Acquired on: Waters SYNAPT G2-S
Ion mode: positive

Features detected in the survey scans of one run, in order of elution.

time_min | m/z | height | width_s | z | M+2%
9.07 | 291.230 | 1.3e3 | 20 | - | -
9.07 | 707.494 | 4.4e2 | 20 | - | -
9.13 | 282.279 | 2.5e3 | 15 | - | -
9.13 | 363.250 | 1.6e3 | 15 | - | -
9.13 | 321.240 | 1.4e3 | 33 | - | -
9.13 | 504.326 | 5.9e2 | 25 | - | -
9.13 | 482.315 | 5.4e2 | 15 | - | -
9.13 | 379.223 | 5.0e2 | 16 | - | -
9.13 | 431.278 | 3.1e2 | 28 | - | -
9.13 | 313.164 | 2.3e2 | 20 | - | -
9.21 | 309.203 | 2.1e3 | 16 | - | -
9.21 | 707.483 | 3.8e2 | 35 | - | -
9.21 | 118.066 | 3.4e2 | 72 | - | -
9.26 | 307.225 | 1.1e3 | 23 | - | -
9.26 | 531.386 | 7.4e2 | 33 | - | -
9.26 | 575.409 | 6.4e2 | 20 | - | -
9.26 | 399.210 | 5.8e2 | 32 | - | -
9.26 | 415.189 | 4.3e2 | 17 | - | -
9.26 | 235.168 | 3.7e2 | 32 | - | -
9.34 | 357.240 | 2.1e3 | 25 | - | -
9.34 | 443.334 | 1.9e3 | 32 | 1 | -
9.34 | 579.351 | 1.6e3 | 21 | - | -
9.34 | 487.358 | 1.1e3 | 28 | - | -
9.34 | 157.085 | 4.7e2 | 61 | - | -
9.34 | 751.512 | 4.5e2 | 44 | - | -
9.34 | 133.087 | 4.3e2 | 100 | - | -
9.34 | 181.072 | 3.6e2 | 28 | - | -
9.34 | 135.092 | 3.4e2 | 32 | - | -
9.40 | 491.298 | 2.1e3 | 20 | - | -
9.40 | 305.245 | 1.2e3 | 33 | - | -
9.40 | 622.469 | 1.0e3 | 25 | - | -
9.40 | 467.306 | 6.3e2 | 24 | - | -
9.40 | 313.236 | 6.2e2 | 113 | - | -
9.40 | 160.097 | 4.6e2 | 28 | - | -
9.40 | 287.147 | 4.2e2 | 45 | - | -
9.40 | 220.113 | 4.2e2 | 125 | - | -
9.40 | 377.176 | 3.4e2 | 28 | - | -
9.48 | 557.095 | 2.1e3 | 15 | 1 | -
9.48 | 351.252 | 1.5e3 | 15 | - | -
9.48 | 445.170 | 1.2e3 | 25 | - | -
9.48 | 691.494 | 1.1e3 | 12 | - | -
9.48 | 403.245 | 1.0e3 | 15 | - | -
9.48 | 319.262 | 7.6e2 | 17 | - | -
9.48 | 467.298 | 6.4e2 | 12 | - | -
9.48 | 537.166 | 6.3e2 | 15 | - | -
9.48 | 136.049 | 5.8e2 | 105 | - | -
9.48 | 268.848 | 4.8e2 | 25 | - | -
9.48 | 164.931 | 4.5e2 | 37 | - | -
9.48 | 242.849 | 4.3e2 | 82 | - | -
9.48 | 487.323 | 3.5e2 | 53 | - | -
9.54 | 399.308 | 2.2e3 | 32 | 1 | -
9.54 | 735.523 | 1.6e3 | 17 | - | -
9.54 | 427.245 | 1.5e3 | 17 | - | -
9.54 | 182.058 | 1.2e3 | 150 | - | -
9.54 | 536.168 | 9.0e2 | 24 | - | -
9.54 | 175.133 | 4.5e2 | 20 | - | -
9.60 | 353.209 | 2.0e3 | 20 | - | -
9.60 | 114.067 | 1.5e3 | 133 | - | -
9.60 | 339.250 | 1.0e3 | 35 | - | -
9.60 | 345.240 | 9.7e2 | 32 | - | -
9.60 | 185.116 | 7.9e2 | 243 | - | -
9.60 | 373.229 | 7.0e2 | 45 | - | -
9.60 | 664.518 | 7.0e2 | 20 | - | -
9.60 | 595.346 | 5.7e2 | 33 | - | -
9.60 | 241.178 | 5.5e2 | 218 | - | -
9.60 | 705.529 | 5.0e2 | 25 | - | -
9.60 | 221.163 | 4.3e2 | 49 | - | -
9.60 | 503.336 | 3.8e2 | 25 | - | -
9.60 | 595.334 | 3.4e2 | 49 | - | -
9.60 | 415.281 | 3.0e2 | 33 | - | -
9.60 | 259.152 | 2.4e2 | 24 | - | -
9.68 | 184.890 | 2.1e3 | 110 | - | -
9.68 | 425.288 | 1.4e3 | 21 | - | -
9.68 | 705.514 | 1.2e3 | 32 | - | -
9.68 | 350.255 | 8.8e2 | 28 | - | -
9.68 | 427.305 | 8.1e2 | 32 | - | -
9.68 | 376.318 | 6.6e2 | 28 | - | -
9.68 | 471.328 | 6.5e2 | 20 | - | -
9.68 | 335.255 | 4.9e2 | 32 | - | -
9.68 | 153.103 | 4.7e2 | 37 | - | -
9.68 | 100.076 | 3.2e2 | 85 | - | -
9.68 | 388.393 | 2.4e2 | 53 | - | -
9.68 | 788.672 | 2.3e2 | 28 | - | -
9.74 | 405.173 | 9.9e2 | 195 | - | -
9.74 | 151.098 | 4.1e2 | 49 | - | -
9.74 | 185.890 | 3.8e2 | 37 | - | -
9.74 | 359.205 | 3.2e2 | 28 | - | -
9.74 | 235.132 | 3.0e2 | 40 | - | -
9.82 | 609.362 | 1.7e3 | 25 | - | -
9.82 | 383.277 | 1.6e3 | 20 | - | -
9.82 | 282.222 | 1.3e3 | 137 | - | -
9.82 | 481.313 | 1.2e3 | 32 | - | -
9.82 | 187.127 | 1.2e3 | 110 | - | -
9.82 | 353.266 | 7.9e2 | 24 | - | -
9.82 | 252.877 | 7.5e2 | 97 | - | -
9.82 | 359.104 | 7.1e2 | 37 | - | -
9.82 | 152.023 | 6.3e2 | 102 | - | -
9.82 | 441.321 | 6.1e2 | 64 | - | -
9.82 | 229.106 | 4.6e2 | 69 | - | -
9.82 | 139.087 | 4.3e2 | 28 | - | -
9.82 | 359.199 | 3.9e2 | 49 | - | -
9.82 | 258.822 | 3.3e2 | 32 | - | -
9.82 | 411.119 | 3.1e2 | 25 | - | -
9.82 | 455.278 | 3.0e2 | 17 | - | -
9.88 | 343.132 | 1.7e3 | 37 | - | -
9.88 | 721.502 | 9.3e2 | 24 | - | -
9.88 | 156.043 | 7.8e2 | 173 | - | -
9.88 | 216.837 | 6.4e2 | 137 | - | -
9.88 | 815.708 | 5.0e2 | 45 | - | -
9.88 | 566.883 | 4.7e2 | 28 | - | -
9.88 | 338.342 | 4.7e2 | 62 | - | -
9.88 | 621.273 | 3.2e2 | 93 | - | -
9.96 | 327.101 | 1.8e3 | 20 | - | -
9.96 | 473.304 | 1.6e3 | 37 | - | -
9.96 | 171.100 | 1.5e3 | 243 | - | -
9.96 | 379.114 | 5.9e2 | 20 | - | -
9.96 | 137.072 | 5.9e2 | 70 | - | -
9.96 | 719.534 | 5.9e2 | 37 | - | -
9.96 | 195.124 | 5.5e2 | 57 | - | -
9.96 | 605.386 | 5.0e2 | 45 | - | -
9.96 | 121.040 | 4.8e2 | 40 | - | -
9.96 | 489.193 | 4.3e2 | 60 | - | -
9.96 | 691.508 | 3.9e2 | 40 | - | -
9.96 | 280.098 | 3.9e2 | 62 | - | -
9.96 | 577.250 | 3.9e2 | 37 | - | -
10.01 | 200.863 | 1.4e3 | 113 | - | -
10.01 | 199.181 | 1.2e3 | 85 | - | -
10.01 | 224.030 | 7.2e2 | 238 | - | -
10.01 | 320.864 | 6.8e2 | 77 | - | -
10.01 | 343.075 | 6.4e2 | 17 | - | -
10.01 | 259.116 | 4.3e2 | 90 | - | -
10.01 | 107.061 | 2.7e2 | 28 | - | -
10.07 | 261.110 | 2.3e3 | 243 | - | -
10.07 | 301.076 | 2.2e3 | 246 | - | -
10.07 | 148.113 | 1.9e3 | 258 | - | -
10.07 | 465.318 | 1.6e3 | 20 | - | -
10.07 | 337.105 | 1.6e3 | 130 | - | -
10.07 | 385.235 | 1.4e3 | 25 | - | -
10.07 | 236.168 | 1.3e3 | 53 | - | -
10.07 | 176.119 | 1.2e3 | 24 | - | -
10.07 | 289.125 | 1.2e3 | 20 | - | -
10.07 | 250.179 | 8.8e2 | 57 | - | -
10.07 | 239.090 | 7.9e2 | 82 | - | -
10.07 | 521.380 | 7.7e2 | 20 | - | -
10.07 | 579.348 | 6.7e2 | 17 | - | -
10.07 | 733.543 | 6.5e2 | 32 | - | -
10.07 | 787.584 | 5.6e2 | 65 | - | -
10.07 | 817.666 | 5.4e2 | 110 | - | -
10.07 | 398.242 | 5.4e2 | 195 | - | -
10.07 | 226.159 | 5.4e2 | 239 | - | -
10.07 | 245.137 | 5.2e2 | 52 | - | -
10.07 | 831.680 | 5.2e2 | 206 | - | -
10.07 | 157.084 | 5.0e2 | 52 | - | -
10.07 | 577.369 | 4.4e2 | 32 | - | -
10.07 | 325.199 | 4.3e2 | 20 | - | -
10.07 | 329.155 | 4.2e2 | 33 | - | -
10.07 | 339.158 | 4.0e2 | 24 | - | -
10.07 | 265.141 | 3.8e2 | 37 | - | -
10.07 | 399.248 | 3.7e2 | 88 | - | -
10.07 | 347.132 | 3.0e2 | 24 | - | -
10.07 | 533.218 | 3.0e2 | 15 | - | -
10.07 | 612.185 | 2.8e2 | 25 | - | -
10.15 | 466.319 | 1.3e3 | 17 | - | -
10.15 | 271.152 | 1.0e3 | 238 | - | -
10.15 | 194.118 | 8.5e2 | 61 | - | -
10.15 | 285.204 | 6.1e2 | 73 | - | -
10.15 | 523.358 | 3.4e2 | 21 | - | -
10.15 | 706.130 | 2.3e2 | 24 | - | -
10.21 | 218.108 | 8.5e2 | 73 | - | -
10.21 | 350.264 | 5.6e2 | 48 | - | -
10.21 | 279.157 | 3.3e2 | 53 | - | -
10.29 | 284.295 | 1.9e3 | 12 | - | -
10.29 | 174.128 | 1.2e3 | 250 | - | -
10.29 | 213.147 | 1.1e3 | 242 | - | -
10.29 | 336.838 | 8.0e2 | 52 | - | -
10.29 | 313.162 | 5.2e2 | 141 | - | -
10.29 | 287.147 | 4.8e2 | 169 | - | -
10.29 | 333.335 | 4.7e2 | 122 | - | -
10.29 | 277.103 | 4.3e2 | 37 | - | -
10.29 | 190.098 | 4.3e2 | 69 | - | -
10.29 | 163.124 | 4.1e2 | 40 | - | -
10.29 | 166.110 | 2.9e2 | 60 | - | -
10.35 | 565.386 | 2.0e3 | 12 | - | -
10.35 | 326.378 | 9.0e2 | 235 | - | -
10.35 | 135.092 | 3.1e2 | 20 | - | -
10.43 | 171.150 | 2.0e3 | 255 | - | -
10.43 | 349.272 | 1.4e3 | 15 | 1 | -
10.43 | 158.097 | 1.2e3 | 226 | - | -
10.43 | 549.410 | 1.1e3 | 20 | - | -
10.43 | 514.878 | 6.0e2 | 28 | - | -
10.43 | 593.343 | 5.0e2 | 28 | - | -
10.43 | 307.187 | 4.8e2 | 53 | - | -
10.43 | 430.389 | 4.5e2 | 82 | - | -
10.43 | 327.251 | 3.9e2 | 45 | - | -
10.43 | 139.088 | 3.7e2 | 41 | - | -
10.43 | 376.218 | 3.2e2 | 32 | - | -
10.49 | 215.090 | 8.4e2 | 230 | - | -
10.49 | 247.168 | 7.8e2 | 32 | - | -
10.49 | 207.111 | 7.6e2 | 150 | - | -
10.49 | 304.300 | 7.3e2 | 181 | - | -
